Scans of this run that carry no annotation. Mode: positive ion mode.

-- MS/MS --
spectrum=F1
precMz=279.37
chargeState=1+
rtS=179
peak_mz	height
279.37	100.0
219.27	36.1
216.13	16.0
149.17	15.2
172.09	10.1
201.25	9.8
234.15	2.5
57.13	2.2
239.16	1.6
188.10	1.6
216.15	1.6

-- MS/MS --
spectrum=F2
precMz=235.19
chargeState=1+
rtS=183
peak_mz	height
212.15	100.0
189.11	70.5
194.12	42.2
114.08	9.5
171.08	7.8
235.37	7.6
173.55	7.6
235.19	7.1
173.54	6.5
207.14	5.8
132.11	5.7
235.40	5.1
132.81	5.0
109.07	4.9
91.72	4.7
164.84	4.6
217.34	4.5
87.32	4.3
131.20	4.2
61.48	4.1
91.40	4.1
88.31	4.0

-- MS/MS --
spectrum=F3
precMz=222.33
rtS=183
peak_mz	height
222.33	100.0
58.12	50.0
119.17	44.0
112.08	42.3
178.30	33.6
135.18	31.6
91.14	30.7
140.10	26.1
163.20	22.6
158.13	11.8
118.16	9.0
222.41	8.5
130.11	7.5
59.13	7.2
107.16	7.1
113.08	6.1
173.54	6.1
222.37	5.5
141.10	4.7
140.06	3.9
151.23	3.7
55.00	3.3

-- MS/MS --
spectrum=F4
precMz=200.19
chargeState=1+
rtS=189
peak_mz	height
132.10	100.0
150.13	52.1
178.13	31.8
156.13	30.7
114.08	28.9
160.13	25.9
115.09	22.0
178.16	19.3
55.99	18.9
133.09	14.6
173.54	14.3
95.18	14.2
123.20	13.7
116.09	10.8
119.20	10.6
142.10	10.4
116.09	10.4
81.15	10.1
173.17	9.8
73.01	9.4
115.06	7.8
137.23	6.7

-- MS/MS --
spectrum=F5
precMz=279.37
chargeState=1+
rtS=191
peak_mz	height
279.37	100.0
219.27	41.7
149.17	13.1
234.15	11.2
172.09	9.9
216.13	4.0
216.15	2.8
220.28	2.0

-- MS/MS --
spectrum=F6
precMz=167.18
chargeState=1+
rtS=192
peak_mz	height
85.04	100.0
103.07	24.6
121.10	10.2
57.02	7.2
144.14	5.6
107.19	4.4
126.11	4.1

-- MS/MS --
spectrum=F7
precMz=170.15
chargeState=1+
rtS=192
peak_mz	height
115.09	100.0
129.08	51.6
55.99	43.9
97.06	32.0
170.26	16.4
147.11	11.4
129.10	5.8
93.15	5.5
170.32	4.2

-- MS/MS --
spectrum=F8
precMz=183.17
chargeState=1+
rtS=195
peak_mz	height
114.08	100.0
132.10	57.1
73.01	22.5
119.09	18.9
160.13	17.5
57.00	13.5
142.10	11.0
91.04	10.3
155.14	8.6
142.12	6.9
123.20	5.0
59.99	4.1

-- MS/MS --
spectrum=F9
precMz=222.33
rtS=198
peak_mz	height
222.33	100.0
58.12	44.4
119.17	38.3
178.30	33.3
135.18	33.3
112.08	28.2
91.14	27.0
163.20	22.9
158.13	17.5
173.54	16.2
130.11	14.7
140.10	9.1
118.16	8.0
222.37	7.1
113.08	6.7
59.13	6.5
222.41	5.4
159.13	4.9
107.16	4.1
141.10	3.8
71.01	3.6
140.06	3.6

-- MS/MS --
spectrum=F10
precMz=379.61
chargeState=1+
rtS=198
peak_mz	height
250.33	100.0
232.31	83.5
251.34	16.0
233.31	12.7
71.16	8.1
204.28	5.7
173.54	4.3

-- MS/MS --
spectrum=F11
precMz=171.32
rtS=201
peak_mz	height
171.32	100.0
72.12	78.7
89.16	63.3
131.10	36.2
55.11	22.9
83.17	21.5
97.10	18.8
149.12	16.7
130.14	14.6
108.06	11.2
90.03	9.4
89.04	7.2
126.09	7.2
130.15	7.1
148.17	6.7
75.53	5.3
171.23	5.2
50.31	5.1
111.15	4.9
61.59	4.6
56.99	4.5
100.64	4.5

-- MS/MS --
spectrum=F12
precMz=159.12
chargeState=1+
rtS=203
peak_mz	height
55.99	100.0
115.09	72.5
91.04	25.6
73.01	22.9
154.11	13.2
136.08	12.0
126.09	10.8
72.00	10.7
118.08	9.5
108.06	8.0
95.18	7.5
138.12	7.5
114.08	6.8
68.32	6.8
112.27	5.9
52.28	5.7
75.11	5.5
131.11	5.5
66.59	5.4

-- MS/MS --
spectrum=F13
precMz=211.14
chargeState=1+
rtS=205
peak_mz	height
115.09	100.0
129.08	94.5
147.11	55.1
173.54	15.3
138.12	12.1
147.18	10.1
188.10	9.9
206.13	9.7
170.15	9.3
55.99	8.8
126.22	7.2
211.35	7.0
170.22	5.9
81.89	5.7
97.06	5.6
105.77	5.0
209.42	4.9
126.10	4.8
133.23	4.6
146.17	4.6
68.61	4.5
64.27	4.5

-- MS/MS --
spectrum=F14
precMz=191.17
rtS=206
peak_mz	height
106.07	100.0
150.10	35.6
150.18	14.4
173.54	9.0
191.26	8.6
168.13	6.5
191.30	6.2
128.15	5.9
191.33	5.7

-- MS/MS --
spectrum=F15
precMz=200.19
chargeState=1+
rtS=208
peak_mz	height
115.09	100.0
55.99	39.8
136.08	22.5
154.11	20.9
159.12	19.8
138.12	10.5
177.15	10.3
126.09	8.5
91.04	6.9
73.01	6.4
129.08	6.2
108.06	6.0
97.06	5.1
173.54	4.3

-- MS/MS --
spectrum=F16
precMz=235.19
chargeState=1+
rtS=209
peak_mz	height
194.12	100.0
171.08	29.7
189.11	26.6
212.15	20.1
173.54	10.2
114.08	7.2
235.40	7.0
214.74	4.3
105.34	4.0

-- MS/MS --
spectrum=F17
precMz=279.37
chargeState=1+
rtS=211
peak_mz	height
279.37	100.0
219.27	40.3
149.17	12.5
234.15	12.1
172.09	8.5
216.13	3.4
173.54	2.6
216.15	2.5
201.25	1.7

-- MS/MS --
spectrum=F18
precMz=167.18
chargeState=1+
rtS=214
peak_mz	height
85.04	100.0
103.07	24.0
121.10	10.4
57.02	7.9
126.11	5.9
144.14	5.0

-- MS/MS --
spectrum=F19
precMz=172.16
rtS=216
peak_mz	height
149.12	100.0
126.09	41.6
108.06	36.4
131.10	31.3
72.00	21.0
90.03	16.6
73.01	8.8
172.16	7.7
131.18	6.7
172.32	6.1
93.13	4.9
109.21	4.4
172.34	4.0
67.12	4.0

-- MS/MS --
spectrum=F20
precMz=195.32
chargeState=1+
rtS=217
peak_mz	height
114.08	100.0
89.15	80.9
195.28	68.1
132.10	57.6
138.20	52.7
73.01	43.6
110.07	24.7
91.04	24.4
195.31	24.0
133.22	18.1
72.01	15.0
173.54	14.2
136.18	12.9
113.08	9.8
135.18	8.0
155.14	6.6
154.10	6.2
151.25	5.9
107.19	5.2
109.07	5.0
195.33	4.8
172.13	4.5

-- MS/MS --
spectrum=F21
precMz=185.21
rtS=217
peak_mz	height
85.04	100.0
103.07	20.0
144.14	10.5
126.11	10.5
121.10	7.6
118.10	4.2

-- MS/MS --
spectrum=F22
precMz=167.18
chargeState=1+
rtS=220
peak_mz	height
85.04	100.0
103.07	24.4
121.10	12.1
57.02	7.6
144.14	6.3
126.11	4.8
57.09	4.4

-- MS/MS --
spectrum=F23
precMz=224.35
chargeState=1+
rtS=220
peak_mz	height
114.08	100.0
224.35	95.2
93.16	58.4
142.10	55.9
165.22	36.1
121.18	24.9
160.13	21.0
79.13	17.4
132.11	16.1
58.12	11.4
91.14	10.4
98.07	9.3
57.00	9.1
60.14	7.9
73.01	6.2
119.17	5.9
156.13	5.0
95.14	4.7
91.04	4.0

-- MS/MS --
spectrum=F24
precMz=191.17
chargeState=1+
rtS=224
peak_mz	height
106.07	100.0
150.10	37.7
150.18	14.5
168.13	6.8
173.54	6.7
149.17	6.4
140.12	5.1
165.22	4.4
55.86	4.3
74.56	4.2
63.67	4.1
184.36	4.0

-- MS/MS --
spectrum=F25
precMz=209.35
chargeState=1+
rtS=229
peak_mz	height
85.04	100.0
59.11	43.6
89.15	18.9
103.18	18.4
103.07	18.0
144.14	12.1
86.05	10.9
121.10	8.6
145.14	8.0
126.11	7.8
173.55	6.4
133.22	5.5
209.36	5.0
87.04	4.8
146.17	4.6
127.12	4.0

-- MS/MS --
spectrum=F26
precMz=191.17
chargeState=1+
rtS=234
peak_mz	height
106.07	100.0
150.10	30.6
150.18	11.4
173.54	7.0
168.13	6.4
191.26	4.7
107.46	4.4
146.85	4.1

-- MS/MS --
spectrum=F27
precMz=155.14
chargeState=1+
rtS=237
peak_mz	height
114.08	100.0
73.01	94.3
155.31	91.8
91.04	74.3
73.15	71.0
132.11	61.7
114.20	33.0
109.07	14.1
55.11	13.9
155.14	12.5
95.14	9.4
155.22	7.5
109.17	7.3
57.09	6.9
81.15	6.9
138.33	6.3
137.23	6.0
150.94	5.5
74.19	5.4
68.00	5.2
82.68	5.1
58.04	4.9

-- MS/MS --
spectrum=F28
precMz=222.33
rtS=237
peak_mz	height
222.33	100.0
58.12	61.5
119.17	50.9
178.30	41.8
112.08	38.1
135.18	36.1
91.14	35.7
163.20	26.1
140.10	15.3
118.16	10.3
158.13	9.3
222.37	8.8
173.54	8.0
130.11	6.4
107.16	6.1
141.10	5.8
59.13	5.6
60.14	5.4
96.07	5.4
140.06	5.1
106.40	3.9
113.08	3.9

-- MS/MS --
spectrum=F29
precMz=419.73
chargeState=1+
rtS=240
peak_mz	height
149.17	100.0
71.16	49.5
85.19	27.4
173.54	11.6
173.55	11.1
201.31	8.4
167.20	7.0
86.06	6.9
179.28	6.6
220.97	6.5
363.88	6.4
150.18	6.3
138.48	6.2
371.09	6.1
369.38	5.9
136.35	5.7
291.74	5.7
67.18	5.6
186.15	5.5
205.96	5.5
80.81	5.5
64.32	5.5

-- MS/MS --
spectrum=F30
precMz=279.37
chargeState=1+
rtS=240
peak_mz	height
216.13	100.0
172.09	83.7
220.28	44.9
217.17	44.0
194.12	31.7
219.27	26.4
173.54	24.3
234.15	24.3
202.25	18.6
235.19	18.2
216.15	16.6
188.10	16.3
149.17	16.2
85.04	14.4
239.16	13.7
150.18	10.4
171.08	10.1
100.78	9.3
218.94	9.3
141.97	9.2
152.76	8.7
120.02	8.7

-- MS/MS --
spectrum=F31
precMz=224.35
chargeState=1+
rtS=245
peak_mz	height
224.35	100.0
114.08	72.7
93.16	58.7
160.13	38.9
165.22	38.8
132.10	37.8
142.10	26.3
121.18	25.8
79.13	17.6
58.12	12.5
91.14	10.3
155.14	8.7
60.14	7.9
73.01	7.1
95.14	7.0
57.00	7.0
183.17	6.8
156.13	5.5
119.17	5.1
91.04	4.8

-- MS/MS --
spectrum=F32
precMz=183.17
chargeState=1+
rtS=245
peak_mz	height
114.08	100.0
142.10	23.0
119.09	21.3
57.00	17.8
132.10	17.6
73.01	12.5
160.13	9.2
91.04	7.3
123.20	7.2
183.37	7.1
142.12	6.3
98.07	5.2

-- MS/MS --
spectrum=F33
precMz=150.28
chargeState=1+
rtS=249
peak_mz	height
91.14	100.0
119.20	22.5
150.28	12.2

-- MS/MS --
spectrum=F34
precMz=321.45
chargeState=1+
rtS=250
peak_mz	height
321.45	100.0
235.19	12.9
173.55	11.1
275.19	10.9
156.74	7.0
233.06	6.8
164.10	6.8
173.54	6.7
93.85	6.7
219.65	6.7
90.62	6.5
80.05	6.4
290.82	6.0
79.94	6.0
79.40	5.8
212.74	5.8
73.23	5.8
108.03	5.7
77.40	5.6
109.20	5.4
71.22	5.3
104.33	5.2

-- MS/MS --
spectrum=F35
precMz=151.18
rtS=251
peak_mz	height
92.15	100.0
91.14	51.8
120.21	27.6
151.28	18.1
119.20	5.2

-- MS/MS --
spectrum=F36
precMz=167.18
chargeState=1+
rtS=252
peak_mz	height
85.04	100.0
103.07	23.0
121.10	11.7
57.02	8.2
126.11	6.3
144.14	5.0

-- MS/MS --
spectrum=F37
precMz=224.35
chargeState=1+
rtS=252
peak_mz	height
224.35	100.0
114.08	95.3
93.16	68.8
142.10	50.7
165.22	45.3
121.18	31.1
160.13	22.3
79.13	21.6
132.11	15.1
58.12	14.7
98.07	10.2
60.14	9.2
91.14	9.0
57.00	7.7
119.17	5.6
73.01	4.9
138.10	4.6
156.13	3.8

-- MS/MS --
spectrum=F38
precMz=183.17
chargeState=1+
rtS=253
peak_mz	height
114.08	100.0
132.10	55.7
119.09	25.8
160.13	18.4
73.01	16.7
57.00	14.5
155.14	10.6
142.10	10.4
142.12	9.6
123.20	8.5
183.37	7.8
99.14	6.9
91.04	6.5
59.99	5.8
166.22	5.7
173.55	4.4
183.28	4.3

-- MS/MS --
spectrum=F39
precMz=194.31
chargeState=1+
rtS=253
peak_mz	height
194.31	100.0
135.18	90.5
130.15	17.0
58.12	16.8
112.08	12.2
107.16	9.3
173.54	8.5
130.11	7.1
148.17	6.3
149.21	6.2
110.07	5.3
71.01	4.8
89.04	4.5
102.12	4.5
89.06	3.9

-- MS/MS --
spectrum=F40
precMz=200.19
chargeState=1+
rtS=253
peak_mz	height
115.09	100.0
55.99	45.3
136.08	40.8
159.12	28.9
97.06	27.2
73.01	10.7
108.06	9.3
91.04	8.6
154.11	6.8
129.08	6.7
118.08	5.6

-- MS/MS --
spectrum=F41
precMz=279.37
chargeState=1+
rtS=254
peak_mz	height
234.15	100.0
172.09	74.8
220.28	69.6
235.19	69.3
219.27	50.2
212.15	27.8
216.13	25.9
150.18	24.0
173.54	23.6
189.11	22.5
173.55	18.2
239.16	17.9
85.04	17.5
257.19	16.7
216.15	16.0
149.17	14.7
273.22	13.7
113.10	12.1
160.78	12.0
194.12	11.8
72.94	11.1
86.15	10.5

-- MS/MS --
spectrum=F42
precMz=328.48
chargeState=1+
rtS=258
peak_mz	height
328.48	100.0
99.08	17.7
265.14	10.5
173.54	10.4
286.43	9.9
209.09	6.4
173.55	6.0
89.15	4.4
328.41	4.0
103.14	3.5
123.05	3.4
157.57	3.2
202.10	2.9
61.01	2.9
88.94	2.8
80.39	2.8
92.91	2.7
69.84	2.6

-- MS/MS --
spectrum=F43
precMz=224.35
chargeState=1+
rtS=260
peak_mz	height
224.35	100.0
114.08	67.0
93.16	61.9
165.22	44.6
160.13	39.6
132.10	34.4
121.18	23.8
142.10	23.2
79.13	19.3
58.12	13.3
60.14	9.6
91.14	8.8
183.17	7.0
73.01	6.9
155.14	6.6
156.13	5.9
119.17	5.3
95.14	4.4
91.04	3.7
201.17	3.7
57.00	3.5
178.13	3.1

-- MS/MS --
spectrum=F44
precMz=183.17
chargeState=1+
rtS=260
peak_mz	height
114.08	100.0
119.09	20.8
132.11	17.6
142.10	17.0
57.00	14.6
123.20	10.8
99.14	7.6
73.01	7.4
91.04	7.1
142.12	6.8
173.54	6.3
160.13	6.3
59.99	6.2
101.06	6.2
183.37	5.8
183.28	5.0
125.18	4.6
97.16	4.4
95.18	4.3
165.25	4.0

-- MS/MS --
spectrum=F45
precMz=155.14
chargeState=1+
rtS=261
peak_mz	height
155.31	100.0
114.08	70.8
73.15	66.0
73.01	61.1
91.04	57.7
114.20	28.1
132.10	16.9
55.11	12.7
155.22	6.4
67.27	5.9
106.39	5.2
81.15	5.1
115.43	5.0
57.58	4.9
59.00	4.7
71.04	4.7
54.50	4.5
135.75	4.5

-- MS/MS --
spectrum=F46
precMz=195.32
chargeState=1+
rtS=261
peak_mz	height
114.08	100.0
89.15	70.8
195.28	60.4
132.10	49.6
73.01	41.2
138.20	33.4
110.07	29.1
195.31	23.2
133.22	21.8
173.54	21.6
91.04	18.1
113.08	15.2
136.18	14.2
72.01	10.8
135.18	10.7
172.13	9.1
155.14	9.0
154.10	7.7
72.02	7.5
110.18	4.9
109.07	4.7
90.69	4.4

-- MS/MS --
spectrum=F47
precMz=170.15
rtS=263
peak_mz	height
115.09	100.0
129.08	33.5
55.99	30.6
147.11	25.8
170.26	14.7
138.12	11.4
97.06	5.9
55.11	5.7
170.32	4.9
147.13	4.7
170.15	4.3

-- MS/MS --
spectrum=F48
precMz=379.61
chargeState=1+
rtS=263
peak_mz	height
250.33	100.0
232.31	77.7
251.34	19.3
173.54	13.0
233.31	9.3
105.14	5.6
204.28	5.2

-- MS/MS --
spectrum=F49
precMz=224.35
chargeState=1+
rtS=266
peak_mz	height
224.35	100.0
114.08	69.0
93.16	64.4
165.22	40.5
160.13	40.3
132.11	32.6
121.18	25.9
142.10	25.6
79.13	19.0
58.12	12.3
91.14	11.2
183.17	8.0
60.14	7.4
155.14	7.3
73.01	6.7
95.14	5.6
119.17	5.5
156.13	4.9
57.00	4.5
91.04	3.6
201.17	3.5
178.13	3.4

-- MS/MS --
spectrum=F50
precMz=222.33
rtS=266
peak_mz	height
222.33	100.0
119.17	59.4
58.12	54.0
178.30	42.4
135.18	36.3
91.14	34.8
163.20	33.1
112.08	27.3
140.10	20.3
118.16	13.0
173.54	10.7
59.13	10.2
163.24	9.5
158.13	7.8
222.37	6.7
141.10	6.2
60.14	6.1
107.16	5.5
113.08	5.5
222.41	5.1
140.06	4.8
145.21	4.4

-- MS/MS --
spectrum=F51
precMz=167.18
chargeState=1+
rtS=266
peak_mz	height
85.04	100.0
103.07	21.7
121.10	12.7
57.02	9.3
126.11	8.1
144.14	5.9

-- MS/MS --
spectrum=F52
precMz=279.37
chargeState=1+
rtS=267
peak_mz	height
279.37	100.0
219.27	34.7
201.25	10.9
216.13	10.0
172.09	7.7
149.17	6.6
234.15	2.7
216.15	2.4
147.24	1.8
173.54	1.6
220.28	1.4

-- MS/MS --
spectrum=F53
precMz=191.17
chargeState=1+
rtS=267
peak_mz	height
106.07	100.0
59.11	33.5
150.10	24.1
168.13	19.7
173.54	14.0
150.18	12.6
91.14	8.5
191.30	8.1
191.26	6.8
57.09	6.2
122.15	5.1
81.02	5.0
58.78	4.9
177.24	4.9
63.25	4.8
51.72	4.7
59.96	4.7
64.62	4.6
70.95	4.5
55.02	4.4
141.33	4.4
77.12	4.2

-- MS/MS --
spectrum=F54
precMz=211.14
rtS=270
peak_mz	height
129.08	100.0
115.09	87.9
147.11	37.6
97.06	33.6
55.99	16.9
188.10	15.8
112.10	10.0
126.22	9.7
146.17	9.1
147.18	8.1
146.85	6.9
173.54	6.1
170.26	6.1
88.04	6.0
70.52	5.6
123.20	5.4
153.60	5.3
75.36	5.2
126.81	5.1
76.65	5.0
201.13	4.9
169.29	4.8

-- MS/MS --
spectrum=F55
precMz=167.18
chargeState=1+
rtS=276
peak_mz	height
85.04	100.0
103.07	25.5
121.10	10.3
57.02	7.6
126.11	6.4
144.14	6.1

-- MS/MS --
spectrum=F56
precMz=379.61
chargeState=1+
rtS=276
peak_mz	height
250.33	100.0
232.31	86.0
251.34	17.8
173.54	17.4
71.16	9.2
233.31	9.2
173.55	7.1

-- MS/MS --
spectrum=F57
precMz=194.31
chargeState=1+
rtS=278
peak_mz	height
194.31	100.0
135.18	98.4
130.15	25.6
58.12	25.1
112.08	16.5
107.16	8.9
112.10	8.2
110.07	7.4
71.01	7.2
71.03	6.4
173.54	6.3
102.12	5.9
107.11	5.0
149.21	4.6
171.08	3.9

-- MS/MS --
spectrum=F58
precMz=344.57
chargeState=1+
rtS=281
peak_mz	height
89.15	100.0
133.22	66.6
327.53	61.7
177.29	15.5
328.53	8.3
239.39	4.7
283.46	4.6

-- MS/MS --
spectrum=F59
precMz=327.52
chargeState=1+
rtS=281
peak_mz	height
89.15	100.0
133.22	54.0
327.53	16.2
327.40	14.8
177.29	12.5
99.08	8.0

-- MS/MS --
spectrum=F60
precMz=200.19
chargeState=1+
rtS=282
peak_mz	height
115.09	100.0
55.99	53.7
136.08	40.7
159.12	32.5
97.06	26.2
91.04	11.6
73.01	10.5
108.06	9.8
129.08	9.2
154.11	8.1
126.09	6.1
138.12	5.1
118.08	4.3

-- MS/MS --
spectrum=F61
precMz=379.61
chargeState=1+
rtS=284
peak_mz	height
250.33	100.0
232.31	79.5
173.54	30.2
251.34	19.1
233.31	8.7
71.16	6.6
316.20	5.7
322.87	4.5
92.99	4.4
129.06	4.3
84.61	4.2
95.44	4.1

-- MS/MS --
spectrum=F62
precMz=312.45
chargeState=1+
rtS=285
peak_mz	height
312.45	100.0
266.40	84.5
161.26	18.6
220.35	17.0
74.10	16.7
95.18	15.6
248.37	15.2
193.31	12.9
80.13	12.4
173.54	10.5
249.15	9.7
175.29	9.6
133.23	8.9
202.32	8.6
267.41	8.3
193.10	8.0
119.20	6.9
294.42	6.7
88.13	6.6
267.17	5.7
85.04	4.5
221.12	3.5

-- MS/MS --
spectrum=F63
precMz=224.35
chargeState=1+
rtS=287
peak_mz	height
224.35	100.0
93.16	63.0
114.08	62.9
165.22	43.5
160.13	33.2
132.11	31.4
121.18	24.7
142.10	20.8
79.13	19.1
58.12	13.4
155.14	10.2
91.14	10.0
183.17	10.0
60.14	8.6
156.13	6.5
73.01	5.8
95.14	5.0
119.17	4.8
173.54	4.0
57.00	4.0
91.04	3.9
201.17	3.4

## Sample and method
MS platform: Orbitrap ID-X
Method: Orbitrap ID-X, positive mode, MS2
Run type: blank
Data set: DOM Interlab-LCMS 2021 - lab13
Tags: DOM, Interlab study
